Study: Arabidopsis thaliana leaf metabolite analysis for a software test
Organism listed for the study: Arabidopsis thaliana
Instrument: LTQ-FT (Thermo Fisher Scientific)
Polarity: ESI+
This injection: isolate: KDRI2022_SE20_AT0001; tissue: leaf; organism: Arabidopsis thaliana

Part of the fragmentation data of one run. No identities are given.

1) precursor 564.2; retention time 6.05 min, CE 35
Ion m/z	255.0	416.9	416.1	324.8	163.0	237.0
intensity	1.000	0.298	0.135	0.041	0.032	0.028

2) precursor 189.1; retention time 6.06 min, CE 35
Ion m/z	171.1	161.2	172.1	143.3	147.3	129.3	130.3	132.2	144.3	145.3	142.3	128.3	114.2	148.1	111.2	146.3	159.1	133.2
intensity	1.000	0.225	0.219	0.182	0.147	0.129	0.093	0.084	0.063	0.061	0.051	0.045	0.045	0.043	0.043	0.039	0.035	0.035

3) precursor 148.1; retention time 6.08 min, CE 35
Ion m/z	130.2	102.2
intensity	1.000	0.211

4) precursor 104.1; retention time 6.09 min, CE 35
Ion m/z	87.4	60.4	86.3	58.5
intensity	1.000	0.664	0.494	0.054

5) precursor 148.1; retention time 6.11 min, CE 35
Ion m/z	130.2	102.3
intensity	1.000	0.196

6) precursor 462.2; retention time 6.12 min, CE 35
Ion m/z	148.2
intensity	1.000

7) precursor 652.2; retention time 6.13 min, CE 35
Ion m/z	324.8	343.0	342.3	489.8	324.0	288.4	271.1	307.0	289.1	303.5	450.5	310.0	253.0	337.2
intensity	1.000	0.368	0.342	0.237	0.100	0.087	0.083	0.081	0.038	0.035	0.032	0.029	0.028	0.024

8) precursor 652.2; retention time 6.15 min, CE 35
Ion m/z	324.9	342.9	342.2	489.8	324.0	288.9	271.0	306.3	307.0	468.9	310.1
intensity	1.000	0.432	0.180	0.156	0.141	0.135	0.053	0.044	0.035	0.033	0.023

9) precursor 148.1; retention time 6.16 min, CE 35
Ion m/z	130.2	102.2
intensity	1.000	0.199

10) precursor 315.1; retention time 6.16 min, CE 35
Ion m/z	153.1	297.1	300.2	117.2	287.2	273.2	135.1	271.1	296.2	257.3	272.1	283.0	269.2	297.8	99.3	165.1	268.5	252.9
intensity	1.000	0.790	0.288	0.193	0.180	0.113	0.112	0.111	0.108	0.101	0.089	0.088	0.082	0.071	0.067	0.062	0.058	0.054

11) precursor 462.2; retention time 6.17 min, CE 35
Ion m/z	148.2	398.7	309.0	444.0	282.1	311.4	131.4	396.3
intensity	1.000	0.050	0.042	0.030	0.026	0.024	0.023	0.022

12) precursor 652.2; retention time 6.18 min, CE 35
Ion m/z	325.0	342.8	489.8	324.1	342.2	288.8	306.8	271.1	310.1	341.1	450.3	305.7
intensity	1.000	0.577	0.224	0.177	0.118	0.115	0.077	0.058	0.042	0.039	0.036	0.022

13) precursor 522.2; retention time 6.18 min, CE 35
Ion m/z	342.6	341.7	324.6	504.2	459.2	486.7	387.1	343.2	374.9	163.3	253.1	377.9	386.1	323.6
intensity	1.000	0.474	0.375	0.339	0.170	0.161	0.150	0.130	0.077	0.064	0.062	0.055	0.053	0.025

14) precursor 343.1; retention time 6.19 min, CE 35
Ion m/z	324.8	323.8	163.1	297.3	326.0	306.9	288.3	181.1	279.1	282.2	265.3	130.2	313.4	299.0	299.9	251.2	281.1	247.4
intensity	1.000	0.134	0.115	0.075	0.070	0.069	0.043	0.043	0.035	0.034	0.033	0.029	0.028	0.026	0.026	0.026	0.024	0.024

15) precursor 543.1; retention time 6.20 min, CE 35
Ion m/z	381.0
intensity	1.000

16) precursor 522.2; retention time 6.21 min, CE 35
Ion m/z	342.3	343.2	503.3	504.2	184.2	485.6	163.1	324.3	450.3	325.1	361.2	341.1	459.2	318.9	405.8
intensity	1.000	0.479	0.207	0.205	0.169	0.153	0.126	0.121	0.105	0.095	0.075	0.061	0.057	0.037	0.027

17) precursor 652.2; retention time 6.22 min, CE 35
Ion m/z	324.9	342.7	324.2	490.1	289.1	306.5	341.6	489.4	310.3	271.0	486.7	288.4	307.1	322.9
intensity	1.000	0.817	0.307	0.155	0.106	0.102	0.090	0.087	0.054	0.042	0.040	0.023	0.022	0.021

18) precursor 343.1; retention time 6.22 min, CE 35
Ion m/z	324.9	306.9	163.2	283.0	299.1	130.3	180.7	287.2	274.9	162.6	325.9	282.1	315.3	297.1	298.1	145.2	275.6
intensity	1.000	0.095	0.060	0.057	0.055	0.052	0.046	0.044	0.038	0.037	0.037	0.036	0.028	0.024	0.023	0.023	0.020

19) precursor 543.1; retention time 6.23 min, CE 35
Ion m/z	381.1
intensity	1.000

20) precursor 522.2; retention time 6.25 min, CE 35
Ion m/z	342.6	486.6	504.3	324.4	319.3	341.6	325.2	503.3	402.2	386.9	339.3	482.9	255.3	287.6	306.9	450.2	163.4	257.2
intensity	1.000	0.410	0.295	0.209	0.192	0.136	0.116	0.101	0.063	0.055	0.050	0.049	0.047	0.044	0.038	0.037	0.024	0.021

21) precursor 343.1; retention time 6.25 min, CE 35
Ion m/z	325.1	324.3	306.9	326.0	162.9	130.0	288.6	282.1	315.2	283.1	297.4	279.1	313.2	300.2	175.0	284.2	289.2	231.2
intensity	1.000	0.576	0.234	0.188	0.162	0.141	0.125	0.115	0.109	0.104	0.077	0.074	0.070	0.064	0.059	0.054	0.053	0.053

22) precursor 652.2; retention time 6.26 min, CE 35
Ion m/z	325.1	324.5	342.3	342.9	489.6	270.9	524.7	490.3	450.4	288.6	486.6	306.5	635.2	289.2	480.9	408.3	310.0	313.3
intensity	1.000	0.536	0.479	0.448	0.331	0.133	0.125	0.108	0.089	0.086	0.048	0.044	0.038	0.037	0.033	0.031	0.030	0.026

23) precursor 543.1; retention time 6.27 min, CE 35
Ion m/z	381.1
intensity	1.000

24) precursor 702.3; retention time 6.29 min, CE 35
Ion m/z	503.2	360.1
intensity	1.000	0.351

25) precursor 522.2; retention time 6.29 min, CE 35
Ion m/z	319.0	402.2	331.1	389.0
intensity	1.000	0.866	0.703	0.464

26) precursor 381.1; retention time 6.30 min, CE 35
Ion m/z	312.0	313.0	201.1	219.1	363.1
intensity	1.000	0.903	0.393	0.345	0.029

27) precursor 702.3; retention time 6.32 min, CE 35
Ion m/z	574.6	476.0
intensity	1.000	0.507

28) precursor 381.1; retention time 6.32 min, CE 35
Ion m/z	313.0	219.1	201.1	312.0	144.2	197.2	321.1
intensity	1.000	0.450	0.416	0.294	0.040	0.030	0.020

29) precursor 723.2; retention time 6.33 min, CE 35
Ion m/z	440.9	523.4	380.9	500.6	624.7	385.1	440.2	273.0	560.7	453.0	470.6	367.1
intensity	1.000	0.168	0.128	0.119	0.073	0.056	0.056	0.044	0.043	0.036	0.033	0.031

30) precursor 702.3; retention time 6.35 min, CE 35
Ion m/z	503.0	360.1	521.8	684.0	665.7	354.1	413.5
intensity	1.000	0.606	0.597	0.542	0.393	0.316	0.288

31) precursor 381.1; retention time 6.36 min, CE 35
Ion m/z	313.0	311.9	201.1	219.1	204.0
intensity	1.000	0.520	0.489	0.353	0.021

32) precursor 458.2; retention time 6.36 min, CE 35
Ion m/z	440.3	259.1	368.3	189.4	395.0	295.5	234.5	394.3	439.3	366.2	355.0	397.2	235.2	292.1	430.6	315.0	386.2	316.3
intensity	1.000	0.634	0.542	0.535	0.507	0.488	0.484	0.480	0.480	0.461	0.429	0.375	0.311	0.281	0.241	0.229	0.190	0.161

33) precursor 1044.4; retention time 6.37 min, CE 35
Ion m/z	599.3
intensity	1.000

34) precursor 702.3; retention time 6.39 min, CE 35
Ion m/z	479.8	473.4	360.1	671.4	503.2	566.1	265.1	639.2	414.2	358.9	655.4
intensity	1.000	0.938	0.913	0.893	0.847	0.847	0.757	0.711	0.687	0.521	0.179

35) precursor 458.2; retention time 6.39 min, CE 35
Ion m/z	395.1	393.9	440.1	158.2	397.5	439.0	365.2	271.6	278.0	412.4	229.3	392.6	411.8	277.0	233.2	189.1	396.8	336.4
intensity	1.000	0.888	0.817	0.778	0.637	0.588	0.458	0.437	0.431	0.392	0.379	0.339	0.333	0.329	0.263	0.258	0.236	0.214

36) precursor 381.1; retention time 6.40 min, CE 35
Ion m/z	313.0	312.0	201.1	219.1	315.2	204.1
intensity	1.000	0.366	0.222	0.186	0.029	0.027

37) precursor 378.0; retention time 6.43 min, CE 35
Ion m/z	309.9
intensity	1.000

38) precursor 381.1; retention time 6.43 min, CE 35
Ion m/z	313.0	311.9	201.2	219.1
intensity	1.000	0.395	0.158	0.114

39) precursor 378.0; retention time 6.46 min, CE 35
Ion m/z	309.9	309.3
intensity	1.000	0.101

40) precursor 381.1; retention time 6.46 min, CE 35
Ion m/z	313.0	312.0	219.1	200.9
intensity	1.000	0.970	0.138	0.123

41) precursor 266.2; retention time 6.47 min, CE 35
Ion m/z	248.1	249.1	152.1	238.0	202.3	137.2	220.2	185.3	173.1	203.1	230.2	151.2	224.2	204.1	180.9	221.2	251.3	222.9
intensity	1.000	0.688	0.511	0.453	0.309	0.288	0.166	0.106	0.093	0.092	0.090	0.084	0.076	0.069	0.061	0.059	0.053	0.050

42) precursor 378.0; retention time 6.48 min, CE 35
Ion m/z	309.9
intensity	1.000

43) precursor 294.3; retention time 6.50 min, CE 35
Ion m/z	249.0	173.3
intensity	1.000	0.021

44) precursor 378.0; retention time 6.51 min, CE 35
Ion m/z	309.9
intensity	1.000

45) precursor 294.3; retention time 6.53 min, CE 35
Ion m/z	249.0	173.1
intensity	1.000	0.024

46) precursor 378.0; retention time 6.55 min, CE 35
Ion m/z	309.9
intensity	1.000

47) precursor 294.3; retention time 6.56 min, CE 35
Ion m/z	249.0
intensity	1.000

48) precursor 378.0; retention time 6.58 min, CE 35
Ion m/z	309.9
intensity	1.000

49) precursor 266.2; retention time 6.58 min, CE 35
Ion m/z	248.1	152.1	249.1	238.0	137.2	204.2	202.1	203.1	221.0	151.1	220.2	257.4	136.2	250.4	166.1	230.2	224.1	174.2
intensity	1.000	0.855	0.318	0.304	0.225	0.130	0.123	0.087	0.060	0.060	0.057	0.051	0.036	0.035	0.035	0.035	0.029	0.028

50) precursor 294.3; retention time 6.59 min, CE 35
Ion m/z	249.0
intensity	1.000

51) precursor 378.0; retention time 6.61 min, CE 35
Ion m/z	309.9
intensity	1.000

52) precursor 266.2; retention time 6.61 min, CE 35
Ion m/z	248.0	152.2	249.0	238.0	137.2	202.0	257.5	220.2	203.2	204.2	151.2	167.3	224.1	159.1	206.0	221.2	160.3	185.7
intensity	1.000	0.710	0.498	0.474	0.328	0.237	0.206	0.144	0.103	0.082	0.070	0.061	0.050	0.049	0.042	0.040	0.040	0.037

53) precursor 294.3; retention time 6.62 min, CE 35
Ion m/z	249.1	173.2	162.1
intensity	1.000	0.022	0.020

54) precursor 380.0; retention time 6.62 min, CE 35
Ion m/z	311.9
intensity	1.000

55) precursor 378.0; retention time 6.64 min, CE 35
Ion m/z	309.9
intensity	1.000

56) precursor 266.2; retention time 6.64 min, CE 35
Ion m/z	248.1	238.1	202.1	152.2	257.4	220.1	249.0	137.1	204.0	203.1	222.9	236.3	260.9	224.1	229.9	184.9	167.1	174.4
intensity	1.000	0.913	0.637	0.317	0.286	0.250	0.246	0.163	0.126	0.102	0.092	0.080	0.075	0.075	0.075	0.074	0.073	0.071

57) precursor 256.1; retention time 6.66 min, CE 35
Ion m/z	124.2
intensity	1.000

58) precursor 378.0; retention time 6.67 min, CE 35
Ion m/z	310.0
intensity	1.000

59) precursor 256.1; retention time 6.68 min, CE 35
Ion m/z	124.2
intensity	1.000

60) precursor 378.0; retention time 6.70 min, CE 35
Ion m/z	309.9
intensity	1.000

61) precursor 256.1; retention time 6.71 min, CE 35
Ion m/z	124.1
intensity	1.000

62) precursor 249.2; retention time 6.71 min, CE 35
Ion m/z	173.0	115.0	117.2	231.2	101.2	175.2	116.6	174.6	230.5
intensity	1.000	0.307	0.087	0.068	0.058	0.057	0.034	0.030	0.023

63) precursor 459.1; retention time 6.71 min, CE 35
Ion m/z	441.0	423.0	245.2
intensity	1.000	0.656	0.022

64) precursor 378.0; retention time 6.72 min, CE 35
Ion m/z	309.9
intensity	1.000

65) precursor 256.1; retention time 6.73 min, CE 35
Ion m/z	124.2
intensity	1.000

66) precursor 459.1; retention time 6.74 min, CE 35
Ion m/z	440.9	423.0	245.1
intensity	1.000	0.597	0.124

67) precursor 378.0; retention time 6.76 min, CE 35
Ion m/z	309.9
intensity	1.000

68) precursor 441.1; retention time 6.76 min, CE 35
Ion m/z	307.1	423.1	422.2	405.2	268.3	278.0	423.9	394.3	380.6	321.2	279.1	360.2	357.1	409.4	396.9	276.9	182.3	352.7
intensity	1.000	0.485	0.400	0.267	0.118	0.101	0.093	0.084	0.074	0.073	0.073	0.063	0.062	0.047	0.046	0.043	0.038	0.031

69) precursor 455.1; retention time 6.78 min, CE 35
Ion m/z	321.3	437.1	437.8	431.5	244.9	436.1	419.2	411.2	393.1	307.4	167.0	249.2	292.1	375.0	275.7
intensity	1.000	0.506	0.417	0.139	0.114	0.106	0.095	0.079	0.052	0.049	0.043	0.040	0.031	0.026	0.021

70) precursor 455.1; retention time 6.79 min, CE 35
Ion m/z	321.2	437.8	437.0	410.2	436.1	326.2	357.8	279.1	291.8	237.3	423.0	193.4	379.2	156.2	269.4	264.5	185.3	250.0
intensity	1.000	0.932	0.596	0.461	0.225	0.216	0.164	0.151	0.135	0.130	0.123	0.083	0.075	0.070	0.065	0.061	0.053	0.051

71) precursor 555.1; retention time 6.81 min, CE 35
Ion m/z	474.3	439.3	488.6	437.7	195.9	537.3	357.5	490.8	375.0	358.3	395.4	408.5	327.0	538.5	398.1	536.1	431.1	535.5
intensity	1.000	0.933	0.872	0.658	0.598	0.583	0.564	0.478	0.423	0.404	0.354	0.280	0.276	0.248	0.233	0.232	0.220	0.215

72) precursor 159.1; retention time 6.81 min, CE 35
Ion m/z	141.1	113.2	131.3	142.2	117.3	114.3	99.4	97.3	136.5	135.6	123.2	100.4	115.3	69.5	149.6	116.1	85.3	72.3
intensity	1.000	0.622	0.308	0.221	0.165	0.165	0.159	0.123	0.096	0.093	0.087	0.086	0.085	0.068	0.065	0.065	0.061	0.060

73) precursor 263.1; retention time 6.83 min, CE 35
Ion m/z	118.2	146.2
intensity	1.000	0.732

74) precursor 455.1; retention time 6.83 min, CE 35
Ion m/z	321.1	437.1	326.1	357.5	445.9	409.0	425.2	419.1	411.1	319.1	410.3	186.2	373.6	437.8	310.2	436.2	427.4	340.2
intensity	1.000	0.322	0.182	0.072	0.069	0.067	0.055	0.046	0.046	0.045	0.043	0.042	0.039	0.037	0.037	0.033	0.033	0.031
